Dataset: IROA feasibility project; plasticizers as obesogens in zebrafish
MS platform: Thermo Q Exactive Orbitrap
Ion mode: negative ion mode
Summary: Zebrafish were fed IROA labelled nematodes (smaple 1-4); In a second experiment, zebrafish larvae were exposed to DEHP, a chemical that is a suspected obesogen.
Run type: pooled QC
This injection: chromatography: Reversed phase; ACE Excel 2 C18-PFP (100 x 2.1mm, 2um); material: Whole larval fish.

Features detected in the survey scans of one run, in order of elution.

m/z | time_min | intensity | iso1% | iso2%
162.049 | 0.77 | 6.5e4 | - | -
192.988 | 0.78 | 4.9e5 | 4 | 41
312.942 | 0.78 | 2.5e5 | - | -
228.959 | 0.78 | 2.1e5 | - | -
221.997 | 0.78 | 2.1e5 | - | -
264.084 | 0.78 | 1.6e5 | - | -
116.046 | 0.78 | 1.5e5 | - | -
89.010 | 0.78 | 1.4e5 | - | -
220.007 | 0.78 | 1.1e5 | - | -
166.035 | 0.78 | 1.0e5 | - | -
392.131 | 0.78 | 1.0e5 | - | -
258.923 | 0.78 | 7.9e4 | - | -
356.119 | 0.78 | 7.4e4 | - | -
196.842 | 0.78 | 7.1e4 | - | -
132.086 | 0.78 | 7.1e4 | - | -
354.151 | 0.78 | 7.0e4 | - | -
308.099 | 0.78 | 3.2e5 | - | -
247.007 | 0.78 | 1.9e5 | - | -
120.013 | 0.78 | 1.8e5 | - | -
271.067 | 0.78 | 8.8e4 | - | -
223.994 | 0.78 | 7.8e4 | - | -
128.981 | 0.78 | 8.1e4 | - | -
266.981 | 0.79 | 8.7e4 | - | -
237.015 | 0.79 | 7.4e4 | - | -
99.008 | 0.79 | 5.3e5 | 6 | -
72.992 | 0.79 | 3.4e5 | - | -
104.954 | 0.79 | 1.5e5 | - | -
306.926 | 0.79 | 1.2e5 | - | -
160.061 | 0.80 | 1.3e5 | - | -
164.927 | 0.80 | 1.1e5 | - | -
152.048 | 0.80 | 5.2e5 | 3 | 35
193.013 | 0.80 | 1.7e5 | - | -
178.983 | 0.80 | 1.5e5 | - | -
310.079 | 0.80 | 1.3e5 | - | -
228.996 | 0.80 | 8.5e4 | - | -
114.031 | 0.80 | 7.7e4 | - | -
132.067 | 0.80 | 7.2e4 | - | -
441.016 | 0.80 | 7.0e4 | - | -
162.077 | 0.80 | 4.7e5 | 8 | -
425.041 | 0.80 | 2.5e5 | 14 | -
97.004 | 0.80 | 1.4e5 | - | -
206.067 | 0.80 | 1.3e5 | - | -
329.039 | 0.81 | 3.1e5 | 14 | 6
261.072 | 0.81 | 2.7e5 | - | -
430.143 | 0.81 | 2.4e5 | 17 | -
174.956 | 0.81 | 1.5e5 | - | -
88.965 | 0.81 | 1.3e5 | - | -
351.021 | 0.81 | 1.1e5 | - | -
162.012 | 0.81 | 1.0e5 | - | -
249.043 | 0.81 | 8.3e4 | - | -
266.089 | 0.81 | 7.4e4 | - | -
204.088 | 0.81 | 6.7e4 | - | -
353.009 | 0.81 | 8.4e4 | - | -
722.233 | 0.81 | 2.0e5 | 28 | -
419.035 | 0.81 | 1.0e5 | - | -
201.053 | 0.81 | 9.3e4 | - | -
130.014 | 0.81 | 9.2e4 | - | -
216.996 | 0.81 | 6.5e4 | - | -
293.070 | 0.81 | 6.5e4 | - | -
149.009 | 0.82 | 5.2e5 | - | -
207.014 | 0.82 | 4.4e5 | 8 | -
84.951 | 0.82 | 2.8e5 | - | -
300.039 | 0.82 | 2.7e5 | - | -
162.977 | 0.82 | 9.4e4 | - | -
205.036 | 0.82 | 8.0e4 | - | -
163.061 | 0.82 | 2.0e5 | - | -
134.993 | 0.82 | 1.0e5 | - | -
253.057 | 0.82 | 9.2e4 | - | -
173.007 | 0.82 | 8.2e4 | - | -
251.041 | 0.82 | 6.8e4 | - | -
110.976 | 0.82 | 5.6e5 | - | -
297.044 | 0.82 | 2.1e5 | - | -
89.075 | 0.82 | 1.3e5 | - | -
184.075 | 0.82 | 9.8e4 | - | -
131.010 | 0.82 | 9.8e4 | - | -
700.252 | 0.83 | 3.3e5 | 27 | -
194.103 | 0.83 | 2.7e5 | - | -
281.052 | 0.83 | 2.6e5 | - | -
88.899 | 0.83 | 1.3e5 | - | -
165.077 | 0.83 | 1.0e5 | - | -
506.159 | 0.83 | 9.5e4 | - | -
211.082 | 0.83 | 7.7e4 | - | -
282.082 | 0.83 | 3.0e5 | - | -
416.165 | 0.83 | 1.5e5 | - | -
114.019 | 0.83 | 1.2e5 | - | -
803.356 | 0.83 | 9.6e4 | 23 | -
444.092 | 0.83 | 7.3e4 | - | -
708.254 | 0.83 | 3.7e5 | 32 | -
180.033 | 0.83 | 1.3e5 | - | -
789.373 | 0.84 | 2.0e5 | 27 | -
724.225 | 0.84 | 7.9e4 | - | -
100.040 | 0.84 | 7.9e4 | - | -
210.008 | 0.84 | 1.4e5 | - | -
219.032 | 0.84 | 1.3e5 | - | -
174.041 | 0.84 | 9.4e4 | - | -
261.042 | 0.84 | 4.2e5 | - | -
247.027 | 0.84 | 1.9e5 | - | -
263.059 | 0.84 | 1.5e5 | - | -
607.161 | 0.84 | 1.4e5 | - | -
260.045 | 0.84 | 1.4e5 | - | -
419.029 | 0.84 | 8.0e4 | - | -
239.078 | 0.84 | 7.8e4 | - | -
622.126 | 0.85 | 1.2e5 | - | -
86.024 | 0.85 | 1.0e5 | - | -
100.988 | 0.85 | 9.8e4 | - | -
628.142 | 0.85 | 6.4e4 | - | -
75.008 | 0.85 | 5.6e5 | - | -
290.557 | 0.85 | 2.5e5 | - | -
217.083 | 0.85 | 1.4e5 | - | -
329.029 | 0.86 | 1.5e5 | - | -
189.021 | 0.86 | 1.1e5 | - | -
643.107 | 0.86 | 9.7e4 | - | -
182.013 | 0.86 | 8.9e4 | - | -
239.040 | 0.86 | 7.2e4 | - | -
233.077 | 0.86 | 4.6e5 | - | -
89.075 | 0.86 | 1.1e5 | - | -
935.193 | 0.86 | 9.7e4 | - | -
88.899 | 0.86 | 7.3e4 | - | -
621.124 | 0.86 | 4.6e5 | - | -
290.575 | 0.86 | 3.0e5 | - | -
627.136 | 0.86 | 2.8e5 | - | -
919.232 | 0.86 | 1.7e5 | - | -
387.115 | 0.86 | 1.7e5 | - | -
639.095 | 0.86 | 1.2e5 | - | -
897.244 | 0.86 | 1.1e5 | - | -
920.224 | 0.86 | 8.4e4 | - | -
88.901 | 0.86 | 8.3e4 | - | -
627.092 | 0.86 | 6.4e4 | - | -
292.218 | 0.86 | 6.4e4 | - | -
127.051 | 0.86 | 2.8e5 | - | -
389.051 | 0.86 | 1.5e5 | - | -
287.054 | 0.86 | 1.4e5 | - | -
270.028 | 0.86 | 1.3e5 | - | -
913.209 | 0.86 | 1.1e5 | - | -
119.976 | 0.86 | 7.8e4 | - | -
341.110 | 0.86 | 6.8e4 | - | -
431.103 | 0.87 | 1.0e5 | - | -
233.047 | 0.87 | 9.1e4 | - | -
658.066 | 0.87 | 2.1e5 | 56 | -
426.083 | 0.87 | 1.5e5 | - | -
177.004 | 0.87 | 1.2e5 | - | -
133.992 | 0.87 | 3.8e5 | - | -
347.004 | 0.87 | 1.9e5 | - | -
343.007 | 0.87 | 1.5e5 | - | -
568.158 | 0.87 | 1.1e5 | - | -
921.205 | 0.87 | 8.2e4 | - | -
636.086 | 0.88 | 3.8e5 | - | -
661.045 | 0.88 | 9.1e4 | - | -
629.115 | 0.88 | 2.9e5 | - | -
274.104 | 0.88 | 1.3e5 | - | -
631.086 | 0.88 | 1.2e5 | - | -
660.041 | 0.88 | 1.2e5 | - | -
237.050 | 0.88 | 7.8e4 | - | -
87.008 | 0.88 | 1.1e5 | - | -
160.061 | 0.88 | 8.2e4 | - | -
133.081 | 0.88 | 6.8e4 | - | -
290.099 | 0.89 | 3.2e5 | - | -
99.008 | 0.89 | 1.8e5 | - | -
290.557 | 0.89 | 1.6e5 | - | -
134.990 | 0.89 | 9.3e4 | - | -
277.105 | 0.89 | 1.1e5 | - | -
132.995 | 0.89 | 9.5e4 | - | -
231.062 | 0.89 | 6.7e4 | - | -
736.222 | 0.89 | 1.4e5 | 24 | -
768.165 | 0.89 | 1.1e5 | - | -
134.028 | 0.89 | 9.6e4 | - | -
245.078 | 0.89 | 8.3e4 | - | -
630.119 | 0.89 | 7.6e4 | - | -
246.086 | 0.89 | 7.5e4 | - | -
87.031 | 0.89 | 6.9e4 | - | -
187.072 | 0.90 | 4.7e5 | 6 | -
649.079 | 0.90 | 1.7e5 | - | -
714.245 | 0.90 | 1.4e5 | - | -
86.024 | 0.90 | 1.3e5 | - | -
203.103 | 0.90 | 1.1e5 | - | -
778.156 | 0.90 | 8.0e4 | - | -
290.077 | 0.90 | 4.6e5 | - | -
645.086 | 0.90 | 4.5e5 | 23 | 60
201.088 | 0.90 | 4.5e5 | - | -
158.046 | 0.90 | 4.5e5 | - | -
202.095 | 0.90 | 3.6e5 | - | -
289.069 | 0.90 | 2.9e5 | - | -
273.073 | 0.90 | 2.9e5 | - | -
158.106 | 0.90 | 2.3e5 | - | -
143.082 | 0.90 | 2.1e5 | - | -
157.098 | 0.90 | 1.2e5 | - | -
407.076 | 0.90 | 1.1e5 | - | -
291.602 | 0.90 | 2.6e5 | - | -
776.153 | 0.90 | 1.3e5 | - | -
752.193 | 0.91 | 1.0e5 | - | -
207.014 | 0.91 | 5.0e5 | 7 | -
197.022 | 0.92 | 8.1e4 | - | -
419.028 | 0.92 | 7.7e4 | - | -
198.049 | 0.92 | 9.3e4 | - | -
138.056 | 0.92 | 2.1e5 | - | -
157.037 | 0.92 | 1.2e5 | - | -
425.041 | 0.92 | 6.5e4 | - | -
182.045 | 0.93 | 4.4e5 | - | -
329.030 | 0.93 | 2.1e5 | - | -
264.965 | 0.93 | 8.8e4 | - | -
